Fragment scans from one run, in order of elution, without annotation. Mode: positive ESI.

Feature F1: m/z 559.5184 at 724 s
strong (>30%): 559.5214
medium (5-30%): 293.0715 291.0486 271.1047 175.0321 172.0686
weak (<5%): 399.1642 316.1808 316.1152 217.0171

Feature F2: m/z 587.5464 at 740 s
strong (>30%): 587.5463
medium (5-30%): 585.5219 543.1729 475.2133 473.1157 442.2205 343.1219 302.1084 270.0988 255.1319 214.9841 207.0581 183.1133 175.0337

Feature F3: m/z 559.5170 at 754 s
strong (>30%): 559.5200
medium (5-30%): 517.3021 446.1040 369.1142 343.2296 311.0909 292.0812 212.0720 188.0628 175.0381 140.0657 132.9872
weak (<5%): 515.2026 277.9716

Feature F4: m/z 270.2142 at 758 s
strong (>30%): 226.1418 225.1595 168.0987
medium (5-30%): 254.2464 227.1412 226.1067 224.1278 207.1473 197.1249 179.1171 169.0932 141.0841 140.1049 126.0914

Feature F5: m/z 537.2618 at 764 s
strong (>30%): 537.2643
medium (5-30%): 535.2238 519.2615 491.2698 491.1237 477.2326 287.1947 282.2808 221.0049 214.9873 211.0601 202.9910 118.9704 104.9898

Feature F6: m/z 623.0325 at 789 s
strong (>30%): 623.0320 558.0167 540.0069 477.9895
medium (5-30%): 541.0065 475.9934 455.9883 415.9712 413.9777 395.9647 393.9681 351.9594 331.9530 289.9451

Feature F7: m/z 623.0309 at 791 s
strong (>30%): 623.0328 558.0186 540.0049 477.9901
medium (5-30%): 541.0090 475.9928 457.9794 455.9860 415.9713 413.9768 393.9690 351.9581 331.9524 289.9413

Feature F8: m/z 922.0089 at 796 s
strong (>30%): 922.0127
medium (5-30%): 583.3357 428.2052 366.1456 350.1738 298.1749 292.1043 275.0923 274.0940 230.1135 229.1470 204.0789 186.1241 144.0692

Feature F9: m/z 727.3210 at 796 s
strong (>30%): 229.1566
medium (5-30%): 713.9855 642.5609 634.7658 622.0220 440.2499 292.0986 247.1100 244.1284 217.0841 213.1247 186.1252 183.1528 183.1128

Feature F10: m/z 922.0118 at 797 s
strong (>30%): 922.0125
medium (5-30%): 796.7463 793.2997 775.9661 622.0386 584.3063 428.2169 366.1339 360.1984 341.1854 274.0916 245.1156 244.1272 229.1601

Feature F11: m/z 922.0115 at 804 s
strong (>30%): 922.0160
medium (5-30%): 920.3849 653.9323 623.8784 440.2434 245.1078 244.1268 230.1423 230.1145 229.1504 227.0959 204.0882 124.0433
weak (<5%): 126.0547

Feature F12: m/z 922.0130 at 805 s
strong (>30%): 922.0168
medium (5-30%): 915.7715 721.3544 536.2059 313.1203 274.0923 245.1217 244.1276 234.0653 230.1115 229.1448 214.1175 186.0780 152.0590

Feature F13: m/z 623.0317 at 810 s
strong (>30%): 623.0327 558.0173 540.0057 477.9895
medium (5-30%): 541.0084 475.9932 457.9828 455.9864 415.9699 413.9769 393.9704 351.9614 331.9538 289.9403

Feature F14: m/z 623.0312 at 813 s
strong (>30%): 623.0311 540.0057 477.9895
medium (5-30%): 558.0164 541.0088 475.9941 457.9839 455.9868 415.9711 413.9752 393.9691 351.9603 331.9532 289.9436

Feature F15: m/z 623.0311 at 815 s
strong (>30%): 623.0314 558.0151 540.0055 477.9906
medium (5-30%): 541.0074 475.9943 457.9827 455.9873 415.9710 413.9775 393.9694 351.9597 331.9535 289.9412

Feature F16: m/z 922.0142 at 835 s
strong (>30%): 922.0099
medium (5-30%): 677.6168 152.0543
weak (<5%): 761.3556 708.9329 677.8896 672.2943 650.7985 638.9646 539.1411 438.8534 330.2196 198.9677 195.1001

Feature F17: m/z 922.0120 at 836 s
strong (>30%): 922.0146
medium (5-30%): 134.9767
weak (<5%): 789.9273 590.9797 158.0548

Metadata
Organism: Cutibacterium acnes
Acquired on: maXis
Preparation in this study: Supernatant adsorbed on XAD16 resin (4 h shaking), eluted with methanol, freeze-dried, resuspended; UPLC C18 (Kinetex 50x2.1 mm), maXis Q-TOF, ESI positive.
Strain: KPA171202
Material: culture supernatant XAD16 extract
Setting: anaerobic culture
Method: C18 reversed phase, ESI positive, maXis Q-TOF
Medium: BHI liquid medium
Treatment: monoculture
Study: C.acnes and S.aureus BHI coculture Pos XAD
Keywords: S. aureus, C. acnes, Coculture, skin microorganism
